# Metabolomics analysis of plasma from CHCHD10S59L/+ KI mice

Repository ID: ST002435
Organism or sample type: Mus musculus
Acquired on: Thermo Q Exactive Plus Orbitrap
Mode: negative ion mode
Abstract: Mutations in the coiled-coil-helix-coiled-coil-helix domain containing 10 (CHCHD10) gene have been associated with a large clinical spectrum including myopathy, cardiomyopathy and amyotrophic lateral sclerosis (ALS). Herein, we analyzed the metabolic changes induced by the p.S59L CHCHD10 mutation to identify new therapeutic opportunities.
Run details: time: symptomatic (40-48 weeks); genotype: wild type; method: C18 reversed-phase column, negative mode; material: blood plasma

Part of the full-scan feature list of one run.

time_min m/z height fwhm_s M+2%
10.29 201.113 4.2e7 4 1
10.29 226.145 3.7e7 3 1
10.29 182.154 1.2e7 3 1
10.29 223.095 8.4e6 3 -
10.29 294.133 5.4e6 3 2
10.29 116.920 2.8e6 102 -
10.29 99.925 1.8e6 101 -
10.29 291.083 1.5e6 4 -
10.29 441.170 1.4e6 4 6
10.32 231.124 1.2e6 9 -
10.33 371.256 1.7e6 3 4
10.34 173.118 1.6e6 3 -
10.35 269.140 3.0e6 5 -
10.35 333.008 2.6e6 5 -
10.37 355.083 1.4e6 4 -
10.37 226.122 3.5e6 2 -
10.38 225.124 5.5e8 3 1
10.38 293.112 6.3e7 4 2
10.38 429.087 1.2e7 3 3
10.38 423.070 3.1e6 4 -
10.38 491.058 1.8e6 3 -
10.38 182.118 1.3e6 3 -
10.38 721.353 3.4e7 3 10
10.38 473.239 7.0e6 4 -
10.38 609.214 3.4e6 3 7
10.38 248.961 2.5e6 4 -
10.39 541.226 6.9e7 3 4
10.39 361.100 2.5e7 3 -
10.39 116.920 2.3e6 2 -
10.39 497.075 1.8e6 3 -
10.39 316.948 1.7e6 4 -
10.39 531.197 1.7e6 4 -
10.39 357.240 1.2e6 3 -
10.39 428.112 2.0e6 3 -
10.42 161.045 1.2e6 218 -
10.44 414.097 1.7e6 4 29
10.45 187.133 3.3e6 3 -
10.48 399.251 2.9e6 4 4
10.50 339.229 8.0e6 3 2
10.50 407.217 1.2e6 3 8
10.55 228.160 9.9e6 3 1
10.59 359.211 1.2e7 3 30
10.59 323.235 8.0e6 3 2
10.59 455.186 4.2e6 5 5
10.59 386.230 1.6e6 4 -
10.59 369.240 1.9e8 3 3
10.59 130.943 1.1e7 6 3
10.59 283.155 1.8e6 4 -
10.59 113.925 1.4e6 37 -
10.59 131.943 1.3e6 6 -
10.60 614.332 6.1e6 7 8
10.60 99.925 2.3e6 36 -
10.61 437.228 1.9e6 4 -
10.62 339.229 2.4e6 3 -
10.68 287.151 2.6e6 4 2
10.71 169.086 7.9e6 3 -
10.71 374.255 4.9e6 8 -
10.71 125.096 1.9e6 3 -
10.71 237.075 1.6e6 3 -
10.71 157.086 1.6e6 3 -
10.71 372.240 1.2e6 8 -
10.73 168.989 2.5e7 6 -
10.73 212.979 1.1e7 6 -
10.73 143.070 3.0e6 9 -
10.73 173.118 1.3e6 3 -
10.75 283.156 1.3e6 4 -
10.76 215.129 4.9e7 3 1
10.77 237.111 9.7e6 3 1
10.77 305.099 2.1e6 4 -
10.82 321.044 1.6e7 9 -
10.82 389.032 1.6e6 9 -
10.88 199.134 1.8e6 3 -
10.92 383.256 2.7e6 5 3
10.92 227.129 3.1e6 4 -
10.94 391.213 2.2e6 3 -
10.94 379.110 1.6e6 4 -
10.94 297.171 1.5e6 4 -
10.94 156.139 7.9e6 3 -
10.94 311.123 4.1e6 4 -
10.94 109.985 3.2e6 4 -
10.94 509.260 2.5e6 3 5
10.94 243.135 1.6e6 3 -
10.94 343.061 1.6e6 4 13
10.94 224.126 1.3e6 4 -
10.95 199.145 2.3e7 3 -
10.96 242.176 8.6e7 3 1
10.96 265.148 8.9e6 60 -
10.96 310.164 8.5e6 3 2
10.96 121.065 1.8e6 8 -
10.96 467.148 1.3e6 4 -
10.96 378.152 1.6e6 4 -
10.98 201.022 1.1e8 8 4
11.00 269.011 4.3e6 9 -
11.01 211.134 1.3e6 4 -
11.03 253.145 1.2e6 3 -
11.04 301.166 2.6e6 3 9
11.04 229.145 1.3e6 4 -
11.05 324.219 2.2e6 6 -
11.11 223.134 3.7e6 3 1
11.15 229.145 1.4e7 3 -
11.15 251.127 3.1e6 3 -
11.16 327.218 2.1e6 8 -
11.17 301.166 2.6e6 3 2
11.17 397.221 1.9e6 9 4
11.17 329.234 1.2e7 9 2
11.18 522.356 1.3e6 3 7
11.21 187.134 3.1e6 3 -
11.23 397.271 3.9e6 3 4
11.25 506.197 2.0e6 4 8
11.25 420.251 1.0e7 3 3
11.25 374.245 3.7e6 3 3
11.25 311.187 1.4e6 5 -
11.29 215.165 4.0e6 3 -
11.32 239.129 4.3e6 3 -
11.36 315.182 1.3e7 3 2
11.36 337.164 3.1e6 3 3
11.37 293.177 3.2e7 3 2
11.37 361.164 5.5e6 3 2
11.37 236.105 3.0e6 3 -
11.37 221.154 1.8e6 3 -
11.37 429.151 1.5e6 3 -
11.43 224.165 1.8e6 4 -
11.44 596.322 5.8e6 5 7
11.45 662.294 1.2e6 6 -
11.45 594.306 7.4e6 6 -
11.47 341.245 2.2e6 4 -
11.48 194.082 5.4e6 3 -
11.49 265.143 3.2e6 3 -
11.49 243.160 1.7e7 3 1
11.50 325.203 1.7e6 4 3
11.52 353.234 2.2e6 7 3
11.57 399.203 1.4e6 4 3
11.59 356.245 2.3e6 11 3
11.60 270.208 3.2e6 3 -
11.62 213.149 2.4e6 5 -
11.63 453.287 5.5e6 5 5
11.63 475.269 1.4e6 5 5
11.64 329.198 1.8e6 3 -
11.64 451.271 2.9e6 3 -
11.64 302.026 1.4e6 9 39
11.65 425.303 2.5e6 3 5
11.65 327.218 1.9e6 4 -
11.66 311.223 1.2e6 4 -
11.74 431.185 3.0e7 3 3
11.74 421.156 1.8e6 3 30
11.74 499.172 1.6e6 3 5
11.75 425.303 3.7e6 3 4
11.75 329.198 1.5e6 3 -
11.77 343.213 2.0e6 4 2
11.78 257.176 5.0e6 3 1
11.78 279.158 1.1e6 3 -
11.79 387.287 4.6e6 3 3
11.81 360.276 1.2e6 3 -
11.86 358.261 2.4e6 5 -
11.88 309.208 4.9e6 4 -
11.88 287.223 3.3e6 3 2
11.89 578.311 4.3e6 10 -
11.90 343.213 7.8e6 3 2
11.90 243.197 3.8e6 3 -
11.90 365.195 1.9e6 3 -
11.93 580.327 5.7e6 4 6
11.94 215.165 3.2e6 3 -
11.95 360.276 2.2e6 3 4
11.96 358.261 2.9e6 3 -
11.98 233.155 2.3e6 3 -
12.00 311.223 1.3e7 5 2
12.00 239.165 6.4e6 3 1
12.00 379.211 2.5e6 4 3
12.01 357.229 2.2e6 3 3
12.01 309.208 2.0e7 5 -
12.01 287.223 3.7e6 3 2
12.01 377.195 2.7e6 5 -
12.08 271.192 3.9e6 3 1
12.08 279.197 1.6e6 3 -
12.10 628.327 1.4e6 4 10
12.11 604.327 1.9e6 4 -
12.12 381.240 1.5e6 9 -
12.13 277.145 1.7e6 3 -
12.15 453.287 3.0e6 3 6
12.15 407.281 5.2e6 3 4
12.15 475.269 1.7e6 3 5
12.18 315.255 2.7e6 3 3
12.19 267.197 1.4e6 4 -
12.20 309.208 2.5e6 4 -
12.26 342.265 1.5e6 3 -
12.26 241.181 1.5e6 4 -
12.30 335.223 3.2e6 3 3
12.37 241.181 7.1e6 3 1
12.37 315.254 2.9e6 3 2
12.39 342.265 1.3e6 4 -
12.40 377.270 8.1e6 3 4
12.41 445.258 1.6e6 3 6
12.41 285.208 3.6e6 3 -
12.41 269.213 1.7e6 7 -
12.43 297.153 1.9e6 58 -
12.44 317.213 1.0e7 3 3
12.44 385.200 1.8e6 3 -
12.46 250.145 1.3e6 3 -
12.49 415.319 2.0e6 3 4
12.50 271.228 3.1e6 7 -
12.50 371.244 3.3e6 3 4
12.51 242.944 3.0e6 138 -
12.54 310.178 2.0e6 29 -
12.55 514.285 9.4e6 7 3
12.55 377.162 1.5e6 28 -
12.55 582.273 1.3e6 7 -
12.56 309.175 1.4e7 28 -
12.57 295.228 1.9e7 3 2
12.57 363.216 3.1e6 4 2
12.63 293.213 9.4e6 8 -
12.63 529.282 1.9e6 3 7
12.63 361.200 1.1e6 8 -
12.67 236.096 2.6e6 12 5
12.67 243.197 2.2e6 3 -
12.68 271.228 1.6e6 3 -
12.68 311.223 1.4e6 4 -
12.69 512.269 1.5e6 8 -
12.71 174.955 1.2e7 213 -
12.72 180.972 2.1e6 130 -
12.72 310.932 1.8e6 115 -
12.72 384.936 1.3e6 46 -
12.74 299.223 1.4e6 3 -
12.76 343.228 1.9e7 3 3
12.76 411.216 2.4e6 3 -
12.77 319.228 1.0e8 3 3
12.77 387.216 1.5e7 3 3
12.77 661.446 1.3e6 2 -
12.77 455.204 4.3e6 3 5
12.77 523.191 1.6e6 4 -
12.79 271.228 1.2e6 3 -
12.80 391.286 4.5e6 3 4
12.80 437.292 1.6e6 3 4
12.80 459.274 1.2e6 3 -
12.81 512.300 2.4e6 6 -
12.87 297.244 4.8e6 5 -
12.87 297.186 3.5e6 3 3
12.89 295.228 7.7e6 5 -
12.91 264.128 3.2e6 9 5
12.92 271.228 1.1e6 3 -
12.93 345.244 1.6e6 3 3
12.93 321.244 3.3e6 3 2
12.95 586.316 3.3e6 6 7
12.96 248.961 3.5e6 31 -
12.96 316.948 2.6e6 107 -
12.96 562.316 2.2e6 7 5
12.96 117.918 1.2e6 3 -
13.01 378.919 1.8e6 30 -
13.01 160.976 1.2e6 139 -
13.03 117.918 1.2e6 3 -
13.05 117.918 1.2e6 2 -
13.05 257.213 1.2e6 3 -
13.06 538.316 1.1e7 8 -
13.06 354.204 1.3e6 27 -
13.08 117.918 1.2e6 2 -
13.08 353.201 7.5e6 27 -
13.08 313.239 2.5e6 3 3
13.08 606.304 1.9e6 8 -
13.10 297.244 1.2e6 6 -
13.11 117.918 1.2e6 2 -
13.15 564.331 1.4e7 6 6
13.15 632.319 2.2e6 6 -
13.15 117.918 1.3e6 2 -
13.16 144.923 2.1e6 92 -
13.16 399.276 1.5e6 3 -
13.16 589.335 1.4e6 5 -
13.16 269.213 1.3e6 3 -
13.18 299.260 1.7e6 9 -
13.18 117.918 1.2e6 1 -
13.20 524.279 1.2e6 4 6
13.20 487.292 1.6e6 4 -
13.22 500.279 1.2e6 3 -
13.23 526.316 1.6e6 6 -
13.23 117.918 1.3e6 3 -
13.24 545.277 3.0e6 3 7
13.24 295.228 1.1e6 3 -
13.26 116.920 5.2e6 110 -
13.26 117.918 1.4e6 2 -
13.28 186.113 1.3e6 3 -
13.28 680.319 2.4e6 5 9
13.28 612.331 1.9e7 6 7
13.28 656.319 2.6e6 7 8
13.31 589.335 8.6e6 7 4
13.32 564.331 9.6e7 8 6
13.32 588.331 2.8e7 7 -
13.32 700.307 2.2e6 15 -
13.32 504.310 1.6e6 6 -
13.34 529.281 1.0e7 3 7
13.35 632.319 8.6e6 12 7
13.37 511.292 1.3e6 3 5
13.38 397.227 2.9e6 28 -
13.45 271.228 4.1e6 3 2
13.51 242.944 2.4e6 9 -
13.51 316.948 1.8e6 9 -
13.51 441.253 1.3e6 17 -
13.51 117.918 1.3e6 5 -
13.51 310.932 1.3e6 9 -
13.51 378.919 1.2e6 8 -
13.54 144.922 2.1e6 21 -
13.54 116.920 5.5e6 16 -
13.54 117.918 1.4e6 5 -
13.61 626.278 1.2e6 11 -
13.61 463.292 1.9e6 3 -
13.61 530.303 1.9e6 9 -
13.61 540.331 1.6e8 10 5
13.61 480.310 3.2e6 9 -
13.62 608.319 1.3e7 14 -
13.63 609.322 3.6e6 14 -
13.65 590.347 4.7e6 9 7
13.65 529.282 3.6e6 7 8
13.70 471.381 2.0e6 3 5
13.72 295.189 1.2e6 2 -
13.73 327.127 1.3e6 4 -
13.73 676.307 2.9e6 15 -
13.73 223.181 1.4e6 44 -
13.78 299.260 5.4e6 3 2
13.80 301.218 4.9e6 3 2
13.80 117.918 1.6e6 4 -
13.82 277.218 2.2e6 4 -
13.83 566.347 6.0e7 9 -
13.83 635.338 2.1e6 10 -
13.83 529.282 1.9e6 3 -
13.83 117.918 1.2e6 3 -
13.85 634.335 7.3e6 9 -
13.85 568.353 3.6e6 9 -
13.86 767.244 1.2e6 3 18
13.86 681.297 8.9e6 3 9
13.87 702.323 2.1e6 10 -
13.90 497.397 5.2e6 3 6
13.90 583.343 2.6e6 3 11
13.90 117.918 1.3e6 3 -
13.94 321.205 1.3e6 3 -
14.00 353.143 5.7e6 3 3
14.01 130.943 4.2e7 4 -
14.01 253.217 6.3e6 2 -
14.01 117.918 4.9e6 4 -
14.01 131.943 4.8e6 4 -
14.01 117.927 2.9e6 8 -
14.01 241.217 2.4e6 2 -
14.01 128.949 1.9e6 4 -
14.01 114.933 1.2e6 3 -
14.01 116.927 2.6e7 11 -
14.01 311.169 8.5e6 25 5
14.01 158.978 1.2e6 11 -
14.02 310.932 2.0e6 9 -
14.02 100.925 1.1e6 4 -
14.02 99.925 9.7e6 5 -
14.02 341.143 4.3e6 3 3
14.02 736.139 2.1e6 29 18
14.02 113.925 8.5e6 5 -
14.02 316.948 3.7e6 10 -
14.02 384.936 2.1e6 7 -
14.02 452.924 1.5e6 6 -
14.03 115.920 1.7e8 5 -
14.03 116.920 2.0e7 5 4
14.03 132.922 4.7e6 5 -
14.03 144.923 4.2e6 6 -
14.03 242.944 3.5e6 11 -
14.03 446.907 1.3e6 5 -
14.03 114.933 1.3e6 6 -
14.03 378.919 2.3e6 9 -
14.05 349.275 1.3e6 3 -
14.06 514.285 1.9e7 8 -
14.06 582.273 2.5e6 6 -
14.07 664.421 2.8e6 5 9
14.07 554.347 2.8e6 8 -
14.13 117.918 1.4e6 3 -
14.15 327.233 6.4e7 2 3
14.15 395.221 7.8e6 2 5
14.15 463.209 2.5e6 3 5
14.15 427.159 1.1e6 2 -
14.17 439.209 1.4e6 2 -
14.18 303.233 3.5e7 2 2
14.18 371.221 4.6e6 2 3
14.20 379.159 5.9e6 3 3
14.20 483.196 1.4e6 3 -
14.21 415.208 3.7e6 3 4
14.21 409.191 1.8e6 3 -
14.21 279.233 2.7e7 3 -
14.21 347.221 5.7e6 3 3
14.23 597.359 2.9e6 2 10
14.23 511.412 2.8e6 2 7
14.24 131.943 1.3e6 13 -
14.31 117.918 1.6e6 6 -
14.32 852.562 2.6e6 6 -
14.34 853.566 1.2e6 7 -
14.35 117.918 1.4e6 2 -
14.37 329.249 2.1e6 3 3
14.38 117.918 1.2e6 2 -
14.39 568.363 6.3e7 6 6
14.39 636.350 7.4e6 6 8
14.39 704.338 2.5e6 7 9
14.40 327.291 6.1e6 3 3
14.40 117.918 1.2e6 6 -
14.45 255.233 6.3e6 3 -
14.45 391.209 1.9e6 3 3
14.45 323.221 4.1e6 3 -
14.45 385.191 1.3e6 3 4
14.46 355.159 5.2e6 4 2
14.46 459.196 1.2e6 3 -
14.47 305.249 1.3e6 4 -
